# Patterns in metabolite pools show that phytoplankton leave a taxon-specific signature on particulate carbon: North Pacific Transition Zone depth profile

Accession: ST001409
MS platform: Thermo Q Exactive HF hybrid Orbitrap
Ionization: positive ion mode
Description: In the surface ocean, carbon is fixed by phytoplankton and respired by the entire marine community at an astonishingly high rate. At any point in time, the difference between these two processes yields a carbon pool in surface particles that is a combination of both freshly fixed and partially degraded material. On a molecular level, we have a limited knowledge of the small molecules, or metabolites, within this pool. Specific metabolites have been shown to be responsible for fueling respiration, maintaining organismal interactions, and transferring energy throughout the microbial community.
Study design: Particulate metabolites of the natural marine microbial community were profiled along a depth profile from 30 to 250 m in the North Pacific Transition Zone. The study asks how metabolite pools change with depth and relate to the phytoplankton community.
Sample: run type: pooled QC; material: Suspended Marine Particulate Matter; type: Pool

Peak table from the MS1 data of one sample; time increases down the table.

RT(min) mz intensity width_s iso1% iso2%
0.07 219.174 3.4e4 6 - -
0.09 168.113 3.1e5 4 - -
0.09 100.040 2.7e5 7 - -
0.09 101.035 2.2e5 3 - -
0.09 152.118 2.1e5 5 - -
0.09 103.051 1.6e5 3 - -
0.09 90.056 1.6e5 4 - -
0.09 391.284 1.4e5 6 32 -
0.09 210.058 1.3e5 4 - -
0.09 128.107 1.2e5 5 - -
0.09 144.102 1.1e5 4 - -
0.09 228.069 1.1e5 5 - -
0.09 108.045 1.0e5 6 - -
0.09 79.022 7.9e4 8 - -
0.09 108.056 7.4e4 3 - -
0.09 223.097 4.3e4 4 - -
0.09 165.127 4.1e4 5 - -
0.09 201.113 4.0e4 15 - -
0.11 202.109 2.6e5 5 - -
0.11 107.061 2.4e5 6 - -
0.11 73.040 1.1e5 7 - -
0.11 141.066 1.1e5 4 - -
0.12 112.076 2.7e5 4 - -
0.12 169.097 1.5e5 4 - -
0.12 153.102 1.2e5 4 - -
0.12 140.107 1.0e5 5 - -
0.12 115.095 6.8e4 5 - -
0.12 196.145 6.6e4 10 - -
0.12 183.113 6.5e4 4 - -
0.12 140.071 4.1e4 10 - -
0.14 383.400 2.5e5 6 23 -
0.14 151.012 1.8e5 10 - -
0.14 339.264 1.6e5 7 - -
0.14 327.337 1.3e5 6 - -
0.14 259.148 1.2e5 7 30 -
0.14 309.041 1.1e5 7 - -
0.14 358.234 9.7e4 7 - -
0.14 381.239 8.1e4 8 - -
0.14 394.190 7.6e4 7 - -
0.14 323.269 7.6e4 8 - -
0.14 373.995 6.5e4 4 - -
0.14 433.255 6.4e4 6 - -
0.14 211.108 6.4e4 8 - -
0.14 336.148 6.2e4 7 - -
0.14 449.265 6.2e4 7 - -
0.14 389.207 5.3e4 6 - -
0.14 80.948 5.1e4 8 - -
0.14 325.321 4.1e4 4 - -
0.16 285.181 1.5e5 10 - -
0.16 89.108 1.5e5 19 - -
0.16 398.265 1.1e5 10 - -
0.16 302.223 3.9e4 10 - -
0.16 316.176 3.9e4 10 - -
0.17 237.946 6.2e4 11 - -
0.17 292.036 3.5e4 12 - -
0.19 60.082 9.1e4 52 - -
0.19 357.968 9.0e4 13 - -
0.19 60.056 6.0e4 20 - -
0.19 339.921 5.1e4 48 - -
0.19 168.946 4.1e4 35 - -
0.19 210.076 3.4e4 7 - -
0.19 210.113 3.2e4 38 - -
0.20 398.994 1.7e5 20 - -
0.20 122.060 8.3e4 57 - -
0.20 400.992 8.2e4 14 - -
0.20 239.944 4.9e4 13 - -
0.23 384.978 7.6e4 16 - -
0.23 386.977 3.7e4 7 - -
0.25 106.066 1.0e5 33 - -
0.25 111.075 3.3e4 10 - -
0.27 136.112 4.5e4 87 - -
0.28 357.099 1.7e5 41 - -
0.28 152.949 5.0e4 63 - -
0.28 318.170 3.6e4 17 - -
0.28 274.274 3.2e4 15 - -
0.30 244.119 3.2e4 16 - -
0.34 122.097 8.4e4 90 - -
0.36 108.081 2.4e5 40 - -
0.36 313.996 8.8e4 94 - -
0.38 356.280 7.6e4 104 - -
0.38 166.975 7.2e4 55 - -
0.38 244.264 5.3e4 91 - -
0.38 152.128 4.3e4 94 - -
0.38 214.127 4.0e4 92 - -
0.39 362.023 4.7e4 34 - -
0.39 211.144 4.5e4 88 - -
0.39 221.129 4.3e4 93 - -
0.39 144.081 3.4e4 32 - -
0.39 113.084 3.1e4 15 - -
0.39 299.161 3.1e4 18 - -
0.41 256.059 1.2e5 87 - -
0.41 180.045 3.6e4 26 - -
0.42 105.043 1.8e5 56 - -
0.42 204.113 4.2e4 61 - -
0.44 130.065 1.5e5 36 - -
0.44 536.166 3.9e4 57 - -
0.44 242.223 3.5e4 46 - -
0.44 316.285 3.3e4 11 - -
0.45 195.124 5.6e4 60 - -
0.47 120.081 5.0e4 56 - -
0.47 335.978 4.5e4 53 - -
0.50 149.117 9.2e4 77 - -
0.50 147.055 3.2e4 25 - -
0.50 216.086 3.2e4 6 - -
0.50 166.144 3.2e4 21 - -
0.52 198.113 3.6e4 7 - -
0.52 108.056 3.5e4 26 - -
0.53 150.128 3.5e4 43 - -
0.53 445.667 3.4e4 9 - -
0.55 272.970 1.3e5 99 - -
0.55 176.093 3.9e4 70 - -
0.55 115.076 3.6e4 11 - -
0.55 177.077 3.4e4 16 - -
0.55 133.076 3.3e4 43 - -
0.55 284.295 3.3e4 34 - -
0.55 122.547 3.2e4 11 - -
0.56 229.119 4.6e4 90 - -
0.56 174.103 4.3e4 90 - -
0.56 294.952 4.0e4 68 - -
0.58 252.025 4.1e4 56 - -
0.59 340.041 3.3e4 32 - -
0.61 336.326 4.2e4 77 - -
0.62 166.117 3.9e4 38 - -
0.64 91.095 4.7e4 130 - -
0.67 212.033 1.5e5 71 - -
0.67 158.097 3.7e4 76 - -
0.73 161.082 3.6e4 13 - -
0.75 242.284 3.8e4 40 - -
0.76 226.180 3.3e4 21 - -
0.79 145.076 4.8e4 324 - -
0.79 173.129 3.2e4 11 - -
0.79 63.058 3.2e4 48 - -
0.81 105.045 4.3e4 124 - -
0.82 213.094 1.2e5 25 - -
0.82 100.051 3.7e4 76 - -
0.82 147.055 3.6e4 51 - -
0.82 251.985 3.3e4 36 - -
0.82 328.202 3.3e4 19 - -
0.84 192.138 3.5e4 6 - -
0.87 405.200 1.3e5 123 - -
0.87 167.101 3.5e4 59 - -
0.87 274.151 3.3e4 13 - -
0.88 256.264 3.9e4 56 - -
0.88 168.088 3.5e4 43 - -
0.88 156.138 3.3e4 44 - -
0.88 358.163 3.2e4 16 - -
0.88 188.128 3.1e4 26 - -
0.93 658.251 3.3e4 20 - -
0.93 206.129 3.1e4 13 - -
0.96 178.123 2.5e5 242 - -
0.97 126.055 3.9e4 86 - -
0.97 506.040 3.7e4 69 - -
0.99 456.156 3.5e4 18 - -
1.01 467.148 6.9e4 78 - -
1.02 340.123 4.9e4 54 - -
1.02 256.300 4.4e4 93 - -
1.02 167.107 3.5e4 11 - -
1.02 93.045 3.3e4 30 - -
1.02 274.274 3.1e4 68 - -
1.04 130.134 3.9e4 80 - -
1.08 447.160 6.2e4 74 - -
1.08 169.109 3.5e4 17 - -
1.11 235.081 1.6e5 307 - -
1.11 222.149 5.1e4 128 - -
1.11 274.057 4.4e4 81 - -
1.11 165.139 3.3e4 66 - -
1.11 139.988 3.1e4 7 - -
1.13 332.186 4.8e4 83 - -
1.13 164.093 4.3e4 127 - -
1.13 299.161 4.2e4 19 - -
1.13 147.931 3.5e4 16 - -
1.13 183.113 3.5e4 16 - -
1.13 280.170 3.2e4 16 - -
1.16 110.080 4.0e4 87 - -
1.16 89.080 3.3e4 18 - -
1.19 277.199 5.2e4 120 - -
1.19 131.163 3.5e4 91 - -
1.20 218.129 4.0e4 88 - -
1.20 225.123 3.3e4 22 - -
1.20 717.128 3.3e4 38 - -
1.22 316.285 3.4e4 18 - -
1.23 226.108 3.3e4 75 - -
1.23 242.284 3.3e4 20 - -
1.25 180.045 3.7e4 24 - -
1.25 315.044 3.5e4 22 - -
1.25 158.081 3.5e4 83 - -
1.28 339.622 1.5e5 89 - -
1.28 156.102 5.1e4 91 - -
1.28 313.044 5.1e4 49 - -
1.28 484.058 3.6e4 21 - -
1.28 113.084 3.5e4 56 - -
1.28 262.144 3.4e4 14 - -
1.28 210.076 3.2e4 7 - -
1.29 456.885 6.7e4 79 - -
1.29 421.234 3.4e4 26 - -
1.29 203.129 3.4e4 18 - -
1.31 98.097 3.6e4 28 - -
1.36 73.077 3.7e4 14 - -
1.39 354.051 3.5e4 76 - -
1.39 89.035 3.4e4 38 - -
